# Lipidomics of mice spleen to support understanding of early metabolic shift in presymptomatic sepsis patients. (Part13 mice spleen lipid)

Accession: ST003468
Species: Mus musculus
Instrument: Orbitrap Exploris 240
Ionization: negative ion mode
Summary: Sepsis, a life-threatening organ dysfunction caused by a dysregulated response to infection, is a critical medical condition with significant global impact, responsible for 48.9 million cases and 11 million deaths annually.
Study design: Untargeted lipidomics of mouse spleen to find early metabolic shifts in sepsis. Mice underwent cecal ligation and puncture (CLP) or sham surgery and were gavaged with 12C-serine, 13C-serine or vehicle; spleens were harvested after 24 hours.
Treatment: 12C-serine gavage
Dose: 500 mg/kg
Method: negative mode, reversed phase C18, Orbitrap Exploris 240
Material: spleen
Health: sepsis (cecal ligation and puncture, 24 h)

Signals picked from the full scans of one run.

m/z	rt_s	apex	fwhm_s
521.082	473	5.2e5	7
958.533	473	4.8e5	11
814.539	473	4.8e5	9
225.897	473	4.5e5	9
933.104	473	2.6e5	5
229.874	473	2.5e5	18
512.166	473	2.5e5	18
932.102	473	2.5e5	8
817.157	473	2.2e5	9
1038.077	473	2.0e5	6
271.921	473	1.9e5	18
231.918	473	1.9e5	16
227.894	473	1.6e5	3
998.423	473	1.5e5	9
845.565	473	1.5e5	12
241.946	473	1.5e5	7
883.430	473	1.4e5	9
863.162	474	2.5e5	7
569.086	474	2.2e5	7
836.475	474	1.3e5	10
308.908	474	1.3e5	19
806.495	475	9.6e5	10
868.465	475	6.0e5	9
1026.520	475	2.6e5	13
883.192	475	1.8e5	7
1004.439	475	1.3e5	10
936.452	475	3.2e5	9
504.135	475	2.1e5	15
492.109	475	2.0e5	15
796.466	475	1.5e5	11
764.546	476	7.7e5	5
773.532	476	2.9e5	10
874.482	476	2.5e5	10
494.106	476	1.8e5	15
1039.129	479	2.4e5	14
1134.150	479	1.4e5	7
1036.088	480	8.9e5	13
966.102	480	2.1e5	5
1049.160	480	1.8e5	14
1048.161	480	1.7e5	5
747.515	480	1.6e5	6
994.202	480	1.6e5	12
838.588	480	1.6e5	9
1084.130	480	1.3e5	17
1102.132	480	3.3e5	15
1055.155	480	3.2e5	8
995.199	480	2.6e5	12
1067.207	481	2.3e5	11
1063.125	481	1.7e5	6
772.528	481	1.6e5	13
1072.064	481	1.4e5	12
904.608	481	1.3e5	6
1092.104	482	7.2e5	13
390.094	482	1.7e5	8
1034.155	482	1.4e5	9
224.027	482	1.0e6	8
304.914	482	7.3e5	64
1090.105	482	5.5e5	13
1063.229	482	5.2e5	10
1037.087	482	4.9e5	13
953.130	482	3.9e5	7
1066.067	482	3.4e5	12
746.513	482	3.0e5	10
1028.097	482	2.9e5	13
985.212	482	2.6e5	7
729.177	482	2.4e5	9
956.125	482	2.0e5	8
581.068	482	1.6e5	11
310.931	482	1.6e5	9
1089.182	482	1.4e5	6
1076.105	482	1.4e5	10
1108.109	482	1.3e5	15
203.087	483	7.7e5	12
1068.066	483	5.9e5	9
669.119	483	4.4e5	7
996.125	483	3.6e5	6
1047.116	483	3.4e5	14
791.541	483	3.4e5	8
976.233	483	3.0e5	7
1005.152	483	3.0e5	8
1090.179	483	1.7e5	12
502.859	483	1.6e5	13
201.071	483	1.6e5	16
1065.129	483	1.5e5	14
1038.203	483	1.5e5	6
238.062	483	1.3e5	6
836.581	484	8.6e5	8
997.122	484	4.3e5	8
440.888	484	2.1e5	18
372.901	484	1.9e5	16
317.072	484	1.8e5	6
1120.138	484	1.6e5	9
1037.209	484	1.3e5	8
227.494	484	1.3e5	15
237.812	484	1.3e5	6
225.025	484	9.3e5	7
579.070	484	5.5e5	6
298.047	484	5.3e5	7
741.159	484	4.6e5	8
299.044	484	3.0e5	7
987.209	484	2.3e5	7
1104.131	484	1.6e5	13
378.918	484	1.6e5	9
931.223	484	1.5e5	5
730.178	484	1.5e5	11
787.165	484	1.4e5	6
1077.105	484	1.3e5	10
1119.138	484	1.3e5	10
507.121	485	6.7e5	8
1091.107	485	5.3e5	14
1027.194	485	4.6e5	12
1100.133	485	3.8e5	14
954.128	485	3.3e5	7
1054.092	485	3.2e5	5
995.123	485	3.1e5	9
203.074	485	2.6e5	17
1066.212	485	2.6e5	12
1095.099	485	2.4e5	13
434.871	485	2.0e5	6
1012.230	485	1.9e5	6
1110.107	485	1.8e5	13
1030.455	485	1.7e5	11
895.484	486	3.2e5	12
1071.180	486	3.2e5	12
900.497	486	2.5e5	12
986.213	486	2.2e5	7
996.196	486	2.1e5	10
1093.103	486	4.5e5	14
962.468	486	3.2e5	12
1067.068	486	2.3e5	14
867.186	486	2.1e5	7
993.200	486	1.6e5	14
967.103	486	1.4e5	15
848.485	487	1.6e5	8
1024.439	487	1.5e5	6
1054.154	488	6.5e5	14
969.095	488	1.5e5	7
887.565	488	9.0e5	8
894.481	488	5.5e5	10
1094.100	488	3.0e5	13
288.936	488	3.0e5	18
1103.132	488	2.8e5	14
976.132	488	1.9e5	5
862.490	488	1.8e5	8
822.480	488	1.6e5	13
840.575	488	1.4e5	8
832.510	489	8.2e5	14
653.087	489	3.7e5	8
767.532	489	2.7e5	12
671.099	490	2.6e5	8
1038.129	490	2.6e5	14
839.184	490	1.9e5	9
963.472	490	1.5e5	12
818.177	490	5.2e5	8
928.564	490	2.1e5	5
982.088	490	1.7e5	8
811.127	490	1.4e5	8
865.592	491	5.7e5	8
927.562	491	2.8e5	10
959.057	491	2.1e5	6
931.110	491	1.8e5	5
787.575	491	1.6e5	11
790.538	491	6.1e5	21
744.227	491	2.9e5	8
654.088	491	2.4e5	7
968.094	491	2.1e5	12
995.548	491	2.0e5	10
930.112	491	1.9e5	8
933.578	491	1.6e5	8
673.097	491	1.5e5	6
922.577	491	1.4e5	8
796.598	492	4.6e5	9
859.185	492	3.9e5	10
744.052	492	2.5e5	8
736.549	492	2.1e5	8
958.058	492	1.6e5	10
892.171	493	3.0e5	8
960.051	493	2.7e5	6
918.206	493	1.9e5	7
983.089	493	1.8e5	6
912.454	493	1.7e5	8
970.085	493	1.6e5	9
818.547	493	1.3e5	8
672.101	493	1.9e5	7
655.088	493	1.5e5	10
1102.052	493	1.5e5	7
897.565	493	1.5e5	14
782.494	494	4.4e5	9
858.188	494	1.2e5	6
844.471	495	3.1e5	11
879.194	496	5.6e5	7
896.562	496	2.5e5	12
1146.096	496	1.9e5	6
1055.042	497	1.5e5	8
878.122	497	1.3e5	9
815.503	497	6.5e5	9
758.191	497	1.5e5	7
1074.417	497	1.5e5	9
967.173	497	1.3e5	10
595.099	498	3.2e5	8
445.084	498	2.1e5	7
883.490	498	1.9e5	9
1012.445	498	1.8e5	10
830.474	498	1.8e5	9
866.458	498	1.5e5	9
759.188	498	1.3e5	8
879.123	498	1.3e5	8
902.113	499	4.5e5	8
892.085	499	3.4e5	10
794.170	499	2.4e5	8
1006.427	499	2.2e5	10
1131.133	499	1.3e5	7
934.432	499	1.2e5	7
944.457	499	4.5e5	9
795.167	499	2.7e5	9
1085.127	499	2.3e5	10
757.190	499	2.3e5	7
820.187	499	2.3e5	9
877.119	499	1.6e5	9
891.436	499	1.6e5	10
876.469	500	8.1e5	9
793.168	500	2.9e5	7
804.471	500	2.6e5	9
421.226	500	1.9e5	12
821.187	500	1.9e5	9
491.359	500	1.9e5	18
816.507	500	1.9e5	9
892.441	500	1.7e5	8
1494.032	500	1.6e5	7
860.492	500	1.4e5	9
937.181	501	4.6e5	7
882.487	501	3.4e5	9
636.278	501	3.3e5	9
636.481	501	1.8e5	7
908.488	501	1.3e5	9
1005.426	501	1.5e5	9
568.495	502	2.1e5	7
899.564	503	1.6e5	9
893.155	503	8.7e5	11
929.132	503	1.9e5	9
836.583	503	1.3e5	12
992.072	504	1.6e5	9
492.109	505	2.7e5	30
746.578	505	1.3e5	14
1007.150	505	1.6e5	11
817.157	506	2.7e5	11
727.108	506	1.5e5	11
871.570	507	1.8e5	9
219.845	508	8.9e5	52
215.868	508	4.8e5	51
818.158	508	2.2e5	12
231.918	508	1.7e5	50
776.521	508	2.5e5	9
819.156	508	2.0e5	11
808.510	509	3.0e5	11
816.576	509	1.3e5	10
938.468	509	1.2e5	10
790.537	510	8.5e5	9
870.482	510	2.0e5	12
840.575	510	3.6e5	9
836.542	510	3.4e5	9
255.822	510	2.4e5	42
221.842	511	6.2e5	51
762.565	511	4.1e5	25
902.484	511	2.1e5	13
953.122	512	3.3e5	9
840.515	512	3.2e5	13
257.819	512	2.2e5	42
970.472	513	1.4e5	15
205.840	513	5.2e5	41
217.866	513	3.6e5	44
229.921	513	2.8e5	52
1107.979	513	2.0e5	17
1118.009	513	2.0e5	8
1116.011	513	1.7e5	9
261.892	514	2.7e5	44
1097.086	514	1.9e5	9
1106.982	514	1.3e5	17
263.889	517	1.8e5	42
722.513	519	2.4e5	9
880.566	521	2.9e5	10
942.538	522	1.7e5	10
1105.982	522	1.5e5	17
1027.071	523	1.5e5	9
219.892	523	1.3e5	38
1008.146	523	1.2e5	9
748.528	524	6.5e5	9
743.139	524	3.8e5	14
242.943	524	3.4e5	61
947.181	524	2.7e5	10
833.188	524	1.3e5	11
207.837	525	5.4e5	42
1028.067	525	2.1e5	7
1026.071	525	2.0e5	8
1036.094	525	1.9e5	9
209.834	525	1.8e5	44
303.939	525	1.6e5	34
221.889	525	1.4e5	39
313.968	525	1.4e5	44
709.551	529	2.5e5	9
778.560	529	3.7e5	11
204.974	529	1.5e5	42
816.576	531	3.3e5	11
766.538	531	4.2e5	10
974.571	531	1.3e5	11
913.581	532	5.0e5	9
764.523	533	5.8e5	15
906.584	533	4.5e5	11
968.554	533	2.5e5	11
1036.541	533	1.5e5	11
740.523	535	7.5e5	11
223.840	535	1.3e5	46
308.908	535	1.5e5	52
798.544	536	3.1e5	10
494.105	536	2.4e5	15
493.242	537	5.0e5	109
502.138	537	3.8e5	20
893.154	537	3.6e5	8
803.105	537	1.9e5	9
805.105	537	1.4e5	8
856.494	538	1.7e5	9
791.503	538	1.0e6	10
1013.088	538	3.1e5	10
952.234	538	2.9e5	26
995.077	538	2.7e5	11
491.359	538	2.5e5	20
1131.133	538	2.1e5	8
804.104	538	1.4e5	8
421.226	539	3.2e5	10
820.479	539	3.1e5	9
512.166	539	2.8e5	20
910.434	539	1.5e5	10
885.493	539	1.4e5	12
922.576	539	1.3e5	14
785.509	539	1.2e5	10
202.079	540	8.6e5	22
920.457	540	6.3e5	10
1446.033	540	4.9e5	7
982.428	540	2.9e5	10
867.435	540	2.3e5	8
1468.012	540	2.3e5	6
807.485	540	2.2e5	10
1050.416	540	2.0e5	9
780.471	540	3.4e5	10
988.444	540	2.4e5	11
864.613	540	2.3e5	11
806.475	540	2.2e5	11
981.426	540	2.1e5	9
842.457	540	1.8e5	10
954.230	540	1.7e5	23
926.475	540	1.5e5	11
930.623	540	1.3e5	9
874.461	540	1.3e5	9
858.486	541	5.4e5	9
884.488	541	3.2e5	10
836.494	541	2.3e5	8
868.442	541	2.3e5	9
927.486	541	1.5e5	9
936.430	541	1.5e5	9
522.195	541	1.3e5	40
843.584	542	2.0e5	10
998.079	542	1.6e5	11
1006.123	542	3.2e5	7
1008.123	542	2.4e5	8
970.203	543	2.7e5	7
905.553	543	1.3e5	8
879.594	544	8.6e5	9
821.154	544	6.9e5	9
1021.199	544	4.7e5	9
943.184	544	3.9e5	8
1007.123	544	2.5e5	7
1009.124	544	1.4e5	9
890.198	545	2.3e5	7
907.207	546	1.1e6	9
1026.161	546	9.6e5	12
1025.159	546	9.0e5	13
203.087	546	2.7e5	22
863.162	546	1.5e5	10
864.163	546	1.4e5	10
1027.160	546	1.0e6	11
752.523	546	6.4e5	9
461.116	546	2.4e5	11
981.116	546	2.4e5	10
1456.074	546	2.1e5	8
889.196	546	2.1e5	10
790.539	546	1.9e5	16
667.140	546	1.9e5	10
817.519	548	2.9e5	16
879.489	548	2.0e5	15
984.543	548	1.2e5	14
836.518	548	3.0e5	12
863.525	548	2.3e5	11
802.127	548	1.8e5	9
969.486	549	3.1e5	12
801.127	549	2.2e5	9
1071.167	549	2.1e5	14
953.122	550	7.1e5	10
766.539	550	4.4e5	14
795.550	550	3.5e5	30
1073.165	550	2.1e5	14
